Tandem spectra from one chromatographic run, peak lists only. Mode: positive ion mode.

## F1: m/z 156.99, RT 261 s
53.9399 <27>
72.9378 <20>
74.9381 <250>
78.9976 <177>
92.9486 <78>
97.0080 <313>
102.0916 <23>
106.9923 <917>
110.0715 <30>
113.9640 <25>
115.9644 <803>
125.0027 <1000>
126.9556 <48>
130.0081 <27>
133.9748 <127>

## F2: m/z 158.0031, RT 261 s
55.9352 <151>
63.0028 <22>
72.9378 <31>
74.9382 <72>
76.9336 <30>
78.9976 <190>
88.9690 <26>
90.9482 <36>
97.0080 <276>
102.0918 <38>
106.9923 <1000>
107.9507 <29>
114.9719 <21>
115.9644 <177>
117.9598 <100>
125.0027 <904>
128.9509 <193>
130.0081 <22>
133.9745 <21>
135.9455 <96>
146.9614 <54>
153.9560 <30>

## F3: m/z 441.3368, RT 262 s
69.0704 <140>
81.0704 <553>
93.0703 <182>
95.0859 <1000>
105.0701 <148>
107.0859 <397>
109.1014 <509>
119.0857 <310>
121.1013 <425>
123.1168 <315>
131.0855 <167>
133.1008 <290>
135.1170 <427>
137.1326 <425>
145.1012 <242>
147.1169 <376>
149.1327 <259>
159.1170 <210>
161.1321 <204>
163.1481 <187>
173.1330 <171>
175.1482 <219>
185.1323 <177>
187.1479 <236>
189.1637 <176>
199.1482 <170>
201.1640 <204>
203.1795 <173>

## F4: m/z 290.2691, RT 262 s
56.0502 <137>
57.0706 <115>
58.0659 <115>
60.0450 <33>
69.0706 <25>
71.0860 <95>
74.0605 <220>
86.0604 <23>
88.0761 <152>
95.0858 <27>
109.1013 <30>
118.0861 <74>
121.1018 <22>
122.0812 <188>
133.1012 <26>
135.1163 <24>
235.0060 <21>
242.2476 <1000>
243.2520 <93>
272.2603 <30>
290.2687 <786>

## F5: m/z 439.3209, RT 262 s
81.0704 <646>
93.0703 <417>
95.0858 <1000>
105.0701 <512>
107.0858 <884>
109.1014 <814>
119.0858 <629>
121.1014 <898>
123.1168 <451>
131.0857 <349>
133.1012 <946>
135.1167 <790>
145.1010 <429>
147.1165 <759>
149.1326 <511>
157.1011 <398>
159.1164 <677>
161.1321 <610>
171.1168 <331>
173.1325 <669>
175.1481 <627>
185.1326 <382>
187.1481 <663>
189.1634 <468>
199.1485 <576>
201.1638 <622>
203.1793 <333>
217.1576 <456>

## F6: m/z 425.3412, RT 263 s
81.0704 <640>
93.0703 <276>
95.0860 <1000>
97.1016 <239>
105.0702 <306>
107.0858 <623>
109.1016 <472>
119.0858 <479>
121.1013 <732>
123.1171 <430>
131.0858 <261>
133.1013 <546>
135.1167 <554>
145.1015 <478>
147.1169 <653>
149.1324 <347>
157.1013 <315>
159.1178 <515>
161.1322 <619>
163.1483 <305>
173.1325 <329>
175.1480 <391>
185.1333 <409>
187.1480 <306>
189.1641 <310>
199.1484 <305>
201.1640 <267>
203.1426 <444>

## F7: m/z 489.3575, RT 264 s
64.0209 <275>
69.0705 <605>
81.0704 <267>
83.0860 <125>
93.0701 <189>
95.0860 <443>
97.1017 <144>
99.0444 <1000>
105.0699 <156>
107.0859 <372>
109.1016 <293>
119.0856 <338>
121.1013 <344>
123.1169 <154>
133.1011 <289>
135.1169 <232>
145.1010 <174>
147.1167 <230>
149.0962 <174>
149.1321 <169>
159.1166 <201>
161.1322 <205>
163.1483 <118>
167.1064 <128>
173.1323 <144>
175.1479 <339>
187.1480 <176>
189.1637 <172>

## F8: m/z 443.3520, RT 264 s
57.0706 <122>
67.0548 <97>
69.0705 <176>
81.0704 <619>
83.0861 <121>
93.0700 <152>
95.0859 <1000>
105.0699 <129>
107.0858 <206>
109.1014 <374>
119.0856 <161>
121.1013 <202>
123.1169 <359>
131.0854 <109>
133.1012 <155>
135.1170 <212>
137.1325 <882>
145.1010 <109>
147.1167 <150>
149.1322 <177>
159.1172 <132>
161.1329 <129>
171.1167 <136>
173.1324 <138>
183.1167 <99>
185.1325 <167>
187.1474 <110>
197.1326 <97>

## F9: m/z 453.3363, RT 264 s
69.0705 <598>
81.0704 <556>
83.0860 <397>
93.0703 <539>
95.0860 <1000>
105.0702 <504>
107.0858 <987>
109.1015 <796>
119.0857 <868>
121.1013 <966>
133.1013 <848>
135.1168 <585>
145.1011 <674>
147.1168 <615>
149.0960 <425>
157.1012 <433>
159.1169 <638>
161.0961 <426>
161.1324 <575>
173.1324 <645>
175.1116 <581>
175.1481 <529>
187.1480 <733>
189.1637 <435>
199.1482 <472>
201.1636 <482>
217.1585 <449>
453.3379 <419>

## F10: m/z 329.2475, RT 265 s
64.0551 <284>
69.0705 <641>
81.0704 <308>
93.0703 <407>
95.0860 <603>
105.0703 <228>
107.0858 <674>
109.1014 <363>
119.0858 <266>
121.1013 <641>
123.1172 <141>
131.0858 <156>
133.1013 <305>
135.1170 <205>
145.1013 <184>
147.1169 <353>
149.1326 <150>
159.1168 <416>
161.1324 <599>
173.1325 <408>
175.1481 <230>
187.1483 <185>
199.1480 <259>
213.1638 <459>
259.1682 <152>
269.2262 <1000>
273.1846 <148>
329.2469 <316>

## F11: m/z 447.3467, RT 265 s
69.0705 <148>
73.0290 <208>
81.0704 <330>
93.0703 <332>
95.0859 <751>
105.0702 <132>
107.0858 <511>
109.1014 <523>
119.0857 <366>
121.1013 <604>
123.1170 <298>
133.1013 <371>
135.1168 <1000>
137.1325 <155>
145.1012 <168>
147.1168 <431>
149.1325 <555>
159.1171 <173>
161.1325 <658>
163.1482 <297>
175.1483 <410>
177.1639 <133>
189.1275 <251>
189.1639 <265>
191.1795 <521>
203.1795 <288>
207.1382 <249>
447.3532 <137>

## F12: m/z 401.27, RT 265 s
81.0704 <409>
93.0703 <414>
95.0859 <774>
97.1016 <206>
105.0700 <388>
107.0858 <741>
109.1015 <529>
119.0856 <1000>
121.1013 <496>
123.1170 <225>
133.1013 <641>
135.1169 <336>
137.1326 <291>
145.1014 <283>
147.0803 <234>
147.1168 <470>
149.0961 <525>
149.1326 <275>
159.1168 <254>
161.0959 <252>
161.1325 <484>
163.0752 <304>
173.1326 <260>
175.1480 <353>
179.1068 <477>
179.1427 <227>
187.1487 <218>
191.1434 <207>

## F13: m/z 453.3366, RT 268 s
69.0705 <428>
81.0704 <363>
83.0861 <648>
93.0704 <296>
95.0860 <699>
97.1016 <985>
105.0703 <324>
107.0859 <786>
109.1015 <583>
119.0858 <807>
121.1014 <795>
123.1170 <311>
125.0962 <294>
133.1013 <1000>
135.1169 <495>
147.1168 <810>
157.1014 <304>
159.1169 <506>
161.1324 <536>
163.1480 <296>
173.1325 <491>
175.1118 <350>
175.1482 <648>
187.1483 <454>
189.1638 <444>
193.1223 <372>
235.1690 <366>
311.2363 <325>

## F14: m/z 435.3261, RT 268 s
63.9567 <497>
69.0705 <712>
81.0704 <495>
83.0861 <383>
95.0859 <655>
107.0858 <521>
109.1014 <565>
119.0858 <375>
121.1014 <589>
123.1169 <371>
133.1012 <639>
135.1168 <400>
145.1009 <357>
147.1169 <294>
157.1012 <341>
159.1168 <376>
161.1326 <296>
171.1167 <332>
173.1326 <349>
197.1324 <308>
199.1483 <370>
211.1479 <362>
223.1478 <320>
349.2527 <425>
375.2670 <340>
393.2766 <381>
417.3158 <412>
435.3256 <1000>

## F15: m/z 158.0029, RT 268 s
55.9352 <148>
63.0029 <25>
72.9378 <24>
74.9382 <75>
76.9336 <37>
78.9976 <216>
88.9690 <28>
90.9483 <30>
97.0081 <267>
102.0918 <44>
106.9924 <1000>
107.9509 <30>
114.9719 <23>
115.9644 <176>
117.9598 <104>
125.0028 <869>
128.9510 <184>
133.9748 <27>
135.9456 <93>
146.9613 <41>
153.9560 <23>

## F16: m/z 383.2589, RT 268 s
67.0549 <301>
81.0705 <285>
93.0705 <251>
95.0861 <378>
105.0704 <403>
107.0859 <642>
109.1016 <525>
119.0859 <888>
121.1016 <375>
123.1174 <213>
133.1014 <546>
145.1012 <290>
147.1168 <352>
149.0963 <206>
157.1017 <253>
159.1170 <1000>
161.0966 <270>
161.1327 <918>
171.1170 <414>
173.1329 <356>
175.1120 <289>
175.1474 <271>
179.1069 <685>
185.1326 <220>
199.1484 <215>
323.2363 <366>
365.2469 <236>
383.2584 <265>

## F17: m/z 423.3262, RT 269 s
69.0705 <346>
81.0704 <599>
93.0702 <417>
95.0860 <910>
97.1017 <325>
105.0701 <440>
107.0858 <625>
109.1014 <629>
119.0859 <619>
121.1013 <670>
123.1172 <282>
131.0856 <397>
133.1011 <650>
135.1169 <536>
145.1012 <659>
147.1169 <564>
159.1168 <596>
161.1330 <425>
171.1172 <404>
173.1324 <486>
175.1485 <461>
185.1325 <802>
187.1481 <1000>
189.1639 <315>
199.1477 <445>
201.1642 <493>
253.1961 <341>
423.3259 <536>

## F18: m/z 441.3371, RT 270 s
69.0706 <332>
81.0705 <597>
83.0859 <346>
93.0702 <470>
95.0859 <909>
105.0701 <358>
107.0859 <978>
109.1016 <866>
119.0858 <580>
121.1014 <824>
123.1172 <387>
133.1013 <861>
135.1169 <1000>
145.1013 <539>
147.1169 <707>
149.1328 <458>
157.1010 <307>
159.1171 <408>
161.1327 <457>
163.1479 <365>
173.1330 <415>
175.1483 <396>
177.1638 <471>
185.1326 <326>
187.1483 <794>
189.1639 <559>
199.1480 <308>
201.1640 <480>

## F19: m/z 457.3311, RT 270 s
64.0236 <736>
69.0705 <351>
81.0704 <657>
85.0653 <373>
93.0704 <384>
95.0860 <947>
105.0702 <396>
107.0860 <861>
109.1015 <880>
119.0859 <745>
121.1014 <1000>
123.1168 <486>
133.1013 <952>
135.1169 <688>
145.1013 <782>
147.1170 <943>
149.1325 <585>
159.1170 <728>
161.1324 <803>
163.1485 <352>
173.1326 <752>
175.1482 <635>
185.1326 <563>
187.1480 <758>
189.1642 <581>
199.1476 <486>
201.1638 <320>
255.2104 <615>

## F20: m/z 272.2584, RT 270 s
57.0706 <160>
58.0658 <367>
71.0861 <112>
85.1016 <49>
102.0554 <15>
104.0709 <592>
105.0743 <12>
272.2581 <1000>

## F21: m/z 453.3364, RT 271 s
55.0550 <232>
63.9986 <315>
69.0706 <335>
81.0703 <310>
83.0861 <522>
93.0702 <235>
95.0860 <516>
97.1016 <1000>
107.0858 <581>
109.1015 <560>
119.0858 <603>
121.1014 <610>
123.1169 <229>
125.0962 <296>
133.1012 <777>
135.1168 <438>
145.1013 <343>
147.1167 <361>
159.1166 <493>
161.1327 <409>
171.1168 <241>
173.1325 <456>
175.1119 <228>
175.1481 <738>
187.1483 <398>
189.1636 <280>
199.1482 <292>
217.1583 <286>

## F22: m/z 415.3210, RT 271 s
81.0704 <278>
93.0703 <166>
95.0860 <521>
105.0702 <212>
107.0858 <374>
109.1015 <643>
119.0858 <361>
121.1014 <569>
123.1172 <397>
133.1014 <346>
135.1169 <728>
137.1324 <184>
145.1015 <203>
147.1169 <515>
149.1326 <269>
159.1167 <206>
161.1325 <251>
163.1480 <267>
171.1172 <166>
175.1118 <300>
191.1794 <679>
193.1224 <1000>
203.1795 <337>
207.1375 <330>
261.1852 <246>
379.2975 <168>
397.3103 <900>
415.3216 <545>

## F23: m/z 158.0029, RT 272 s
55.9351 <155>
63.0028 <23>
64.0401 <25>
72.9377 <25>
74.9381 <83>
76.9336 <44>
78.9976 <204>
88.9689 <24>
90.9481 <32>
92.9485 <20>
97.0080 <285>
102.0916 <38>
106.9922 <1000>
107.9507 <32>
114.9719 <21>
115.9643 <221>
117.9597 <127>
125.0026 <913>
128.9508 <194>
133.9747 <30>
135.9453 <91>
146.9613 <46>
153.9559 <28>
158.0027 <22>

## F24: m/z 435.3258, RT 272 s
64.0325 <609>
81.0705 <459>
83.0496 <405>
83.0860 <547>
95.0860 <608>
107.0859 <693>
109.1016 <668>
119.0857 <471>
121.1012 <598>
133.1012 <734>
135.1166 <416>
145.1012 <531>
147.1168 <565>
157.1013 <403>
159.1167 <638>
161.1324 <403>
171.1169 <396>
173.1328 <479>
185.1322 <377>
187.1481 <449>
197.1322 <539>
199.1480 <565>
201.1635 <364>
211.1481 <353>
213.1630 <423>
215.1432 <346>
417.3138 <509>
435.3253 <1000>

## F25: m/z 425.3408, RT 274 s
69.0705 <380>
81.0704 <535>
85.0652 <448>
93.0704 <394>
95.0860 <1000>
105.0701 <341>
107.0859 <818>
109.1014 <998>
119.0859 <446>
121.1014 <918>
123.1171 <445>
133.1012 <521>
135.1170 <644>
137.1325 <350>
145.1011 <537>
147.1169 <431>
149.1325 <370>
159.1168 <514>
161.1323 <615>
163.1480 <468>
173.1333 <528>
175.1485 <429>
185.1323 <347>
187.1482 <597>
189.1643 <404>
199.1482 <304>
201.1642 <494>
203.1797 <300>

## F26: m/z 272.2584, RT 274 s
55.0547 <17>
57.0059 <13>
57.0705 <118>
58.0658 <305>
63.9957 <132>
63.9995 <61>
69.0702 <14>
71.0862 <107>
79.0217 <14>
81.0702 <27>
85.1014 <27>
95.0859 <50>
100.0242 <16>
100.0760 <345>
102.0555 <13>
104.0709 <570>
107.0849 <14>
109.1016 <40>
119.0859 <13>
157.1012 <13>
254.2483 <22>
255.2107 <14>
272.2584 <1000>

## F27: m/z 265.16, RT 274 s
63.9959 <30>
81.0705 <26>
96.0086 <28>
109.1013 <37>
123.0320 <22>
124.0396 <41>
136.0395 <21>
138.0551 <24>
150.0548 <28>
154.0499 <1000>
155.0536 <108>
162.0550 <306>
163.0585 <50>
168.0656 <172>
169.0693 <31>
176.0707 <29>
180.0653 <43>
182.0813 <75>
190.0865 <29>
196.0968 <21>
204.1017 <57>
218.1174 <148>
219.1209 <36>
233.1406 <29>
265.1624 <555>

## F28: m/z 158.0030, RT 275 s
55.9351 <139>
72.9377 <22>
74.9381 <86>
76.9335 <39>
78.9975 <199>
88.9689 <25>
90.9480 <29>
92.9485 <20>
97.0080 <289>
102.0917 <36>
106.9922 <1000>
107.9507 <28>
114.9716 <22>
115.9643 <205>
117.9597 <121>
125.0026 <913>
128.9509 <183>
130.0079 <21>
133.9747 <29>
135.9454 <91>
146.9612 <50>
153.9558 <26>
158.0028 <21>

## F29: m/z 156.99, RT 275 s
63.9559 <37>
72.9377 <20>
74.9381 <315>
78.9976 <171>
92.9485 <102>
97.0080 <293>
106.9923 <866>
110.0714 <25>
113.9638 <24>
114.9658 <22>
115.9643 <1000>
125.0027 <862>
126.9555 <37>
130.0078 <23>
133.9747 <162>

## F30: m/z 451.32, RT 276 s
64.0751 <599>
69.0705 <763>
93.0701 <574>
95.0859 <881>
105.0703 <583>
107.0859 <994>
109.1014 <724>
119.0856 <1000>
121.1014 <875>
133.1013 <946>
135.0804 <810>
135.1169 <544>
137.0960 <870>
145.1012 <788>
147.1166 <653>
149.0960 <780>
159.1167 <807>
161.1324 <539>
171.1164 <429>
173.1326 <838>
175.1122 <532>
175.1481 <625>
185.1322 <470>
187.1479 <715>
189.1270 <448>
203.1430 <578>
215.1424 <432>
217.1584 <438>

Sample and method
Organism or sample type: Euphorbiaceae
Mass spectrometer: Q-Exactive Plus
Preparation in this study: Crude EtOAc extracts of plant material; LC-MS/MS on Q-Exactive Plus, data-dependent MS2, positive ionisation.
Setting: New Caledonia
Extract: ethyl acetate
Material: plant crude extract
Method: Q-Exactive Plus, ddMS2, positive mode
Title: New Caledonian Euphorbiaceae part2
